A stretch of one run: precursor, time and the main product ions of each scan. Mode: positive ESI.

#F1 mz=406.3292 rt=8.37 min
{"m_z": [109.0997, 117.0733, 121.1016, 125.0022, 131.0033, 133.0005, 144.9919, 147.1168, 149.0166, 155.0096, 179.1357, 184.0739, 185.1305, 194.9928, 224.0473, 225.0666, 276.1366, 294.2966, 330.2373, 331.2610, 339.2179, 342.2726, 343.3074, 344.2847, 359.2426, 359.2690, 360.3165, 392.3434],
 "I": [27, 38, 24, 29, 32, 23, 29, 38, 38, 44, 29, 100, 37, 27, 29, 24, 24, 31, 26, 28, 30, 35, 25, 24, 38, 29, 32, 26]}

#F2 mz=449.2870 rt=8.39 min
{"m_z": [111.0412, 112.1169, 125.0911, 153.0914, 184.0711, 193.0838, 193.1861, 222.1370, 315.2204, 327.2368, 337.0197, 337.1768, 338.1599, 341.2319, 367.2485, 368.1333, 369.1988, 372.2471, 373.1802, 379.6709, 381.2964, 387.2149, 389.2645, 391.3353, 393.2893, 395.2482, 447.2598, 447.2964],
 "I": [56, 44, 59, 44, 46, 35, 45, 51, 41, 60, 40, 46, 38, 37, 35, 58, 36, 38, 35, 36, 100, 44, 58, 42, 42, 35, 51, 38]}

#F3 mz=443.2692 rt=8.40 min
{"m_z": [111.1209, 131.0032, 149.0117, 161.1361, 165.8918, 177.0058, 179.1022, 207.2271, 209.0780, 224.1097, 240.2733, 242.8173, 252.1506, 268.3165, 309.1688, 318.8503, 323.2273, 324.2292, 329.2114, 331.2608, 341.2353, 342.2314, 343.2443, 359.2518, 360.2491, 361.2527, 402.2782, 441.2183],
 "I": [12, 11, 12, 13, 14, 13, 13, 15, 11, 12, 11, 14, 19, 16, 11, 14, 35, 20, 13, 12, 70, 30, 16, 100, 19, 14, 12, 12]}

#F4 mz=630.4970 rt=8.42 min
{"m_z": [132.1622, 159.1148, 189.1217, 193.1224, 204.9229, 242.1142, 246.1230, 262.7419, 266.1445, 280.1734, 284.1424, 288.9214, 328.3194, 340.3616, 352.3138, 370.3422, 383.7432, 390.2107, 402.2767, 402.7888, 410.2558, 413.1777, 465.3583, 474.2520, 561.0944, 589.2452, 609.4276, 630.4919],
 "I": [13, 16, 14, 15, 15, 15, 15, 14, 13, 15, 14, 25, 33, 14, 13, 15, 19, 15, 16, 16, 21, 13, 14, 15, 14, 13, 15, 100]}

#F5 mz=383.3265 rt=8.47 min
{"m_z": [109.1130, 111.1166, 117.0689, 122.1060, 124.9970, 135.0380, 136.9268, 145.1011, 154.1291, 157.0983, 166.0633, 169.0957, 179.1766, 184.0732, 185.1335, 192.9605, 197.1311, 199.1472, 201.1566, 204.1889, 211.1496, 225.1625, 252.1852, 271.2107, 343.1925, 345.1964, 352.2907, 365.3220],
 "I": [20, 21, 21, 23, 22, 22, 30, 38, 28, 33, 20, 39, 24, 100, 36, 23, 31, 28, 21, 21, 31, 25, 21, 21, 48, 26, 21, 45]}

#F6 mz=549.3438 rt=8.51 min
{"m_z": [66.0210, 98.9822, 104.1087, 161.0590, 167.0671, 183.1144, 184.0738, 189.0479, 207.0657, 209.1038, 225.0703, 232.0605, 233.1283, 251.2607, 272.2502, 294.2623, 315.1709, 341.1032, 341.1804, 380.2058, 418.2997, 437.2269, 481.2818, 489.3292, 490.3168, 491.3334, 547.3472, 549.3437],
 "I": [34, 37, 35, 37, 28, 31, 27, 31, 43, 41, 80, 33, 30, 31, 29, 31, 31, 36, 30, 36, 31, 30, 31, 76, 96, 29, 37, 100]}

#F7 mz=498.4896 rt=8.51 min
{"m_z": [109.9790, 126.0294, 135.0751, 158.9621, 173.1684, 179.0728, 214.2226, 218.2059, 226.9532, 234.2015, 242.2471, 243.2576, 255.2266, 256.2613, 283.2571, 284.2900, 289.2919, 305.8414, 311.2943, 312.2905, 322.8690, 342.9166, 372.3468, 373.2685, 439.3726, 445.2597, 464.4535, 498.4833],
 "I": [31, 21, 24, 23, 26, 23, 22, 23, 77, 25, 37, 22, 22, 67, 34, 22, 21, 23, 100, 75, 27, 27, 25, 33, 31, 26, 24, 50]}

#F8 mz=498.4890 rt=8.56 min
{"m_z": [55.9106, 102.0911, 109.0984, 145.0013, 154.0600, 158.9642, 159.1122, 163.1070, 184.0710, 197.0867, 224.0678, 224.2405, 228.2307, 234.2287, 242.2411, 255.2370, 256.2379, 256.2626, 283.2633, 297.2762, 311.2922, 326.3268, 343.0674, 369.2481, 390.1869, 439.3238, 480.4833, 498.4904],
 "I": [22, 25, 24, 26, 23, 35, 27, 22, 25, 22, 27, 25, 48, 26, 40, 27, 48, 42, 100, 53, 50, 27, 23, 28, 26, 22, 27, 49]}

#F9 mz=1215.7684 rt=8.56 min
{"m_z": [273.1039, 407.2076, 416.0854, 464.8475, 470.3268, 498.2272, 505.2843, 560.3582, 608.4653, 618.2678, 618.3914, 619.3770, 619.5840, 620.3740, 621.3850, 622.3962, 623.4136, 623.5013, 624.4602, 637.3895, 637.4296, 680.3869, 786.5805, 788.5844, 800.5598, 806.4119, 807.5759, 818.5784],
 "I": [8, 8, 8, 7, 6, 8, 7, 7, 6, 8, 10, 100, 6, 36, 11, 12, 9, 8, 6, 7, 6, 6, 6, 7, 6, 6, 7, 7]}

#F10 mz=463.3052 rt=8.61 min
{"m_z": [148.0444, 150.0696, 159.1123, 164.9835, 184.0683, 184.1007, 185.1304, 200.8434, 209.0865, 209.9415, 257.1940, 259.9958, 268.2968, 282.2212, 282.8731, 285.1860, 289.1227, 292.1404, 293.1748, 351.1734, 353.1873, 405.2274, 411.7921, 423.2608, 460.2237, 461.3722, 461.7952, 463.3004],
 "I": [19, 18, 21, 23, 21, 19, 21, 19, 24, 16, 18, 19, 18, 20, 18, 15, 25, 17, 21, 16, 15, 19, 19, 22, 19, 28, 28, 100]}

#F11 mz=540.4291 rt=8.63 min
{"m_z": [126.0516, 129.9852, 225.0662, 227.1388, 244.0024, 253.2632, 256.2602, 257.2709, 258.1484, 282.1241, 283.2812, 284.3131, 325.1421, 330.1427, 374.8106, 383.0067, 385.9825, 395.3584, 408.2596, 433.3989, 438.4153, 457.6922, 484.4893, 485.2645, 504.8326, 519.5336, 538.3427, 540.4244],
 "I": [12, 7, 10, 9, 10, 13, 18, 13, 13, 11, 10, 8, 10, 8, 8, 10, 10, 8, 11, 8, 9, 8, 10, 9, 13, 8, 8, 100]}

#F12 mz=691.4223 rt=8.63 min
{"m_z": [96.0810, 115.0845, 126.0516, 157.0939, 164.0038, 168.0195, 169.1945, 184.0732, 185.0853, 226.9530, 262.2615, 275.2774, 283.2042, 341.2498, 362.2718, 375.3036, 379.3445, 381.2455, 406.3008, 440.3289, 463.2364, 515.3395, 549.5060, 597.2245, 687.9771, 688.4404, 689.3986, 691.4282],
 "I": [20, 31, 17, 15, 18, 14, 16, 100, 17, 14, 17, 28, 16, 14, 15, 15, 35, 14, 16, 14, 14, 14, 17, 23, 17, 19, 21, 17]}

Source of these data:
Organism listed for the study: Bryozoan and Tunicates
MS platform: maXis
Study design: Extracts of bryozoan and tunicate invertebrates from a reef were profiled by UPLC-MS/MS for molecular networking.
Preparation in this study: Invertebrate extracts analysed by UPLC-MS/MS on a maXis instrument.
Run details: method: UPLC-MS/MS, maXis; material: invertebrate extract (bryozoan or tunicate)
Dataset: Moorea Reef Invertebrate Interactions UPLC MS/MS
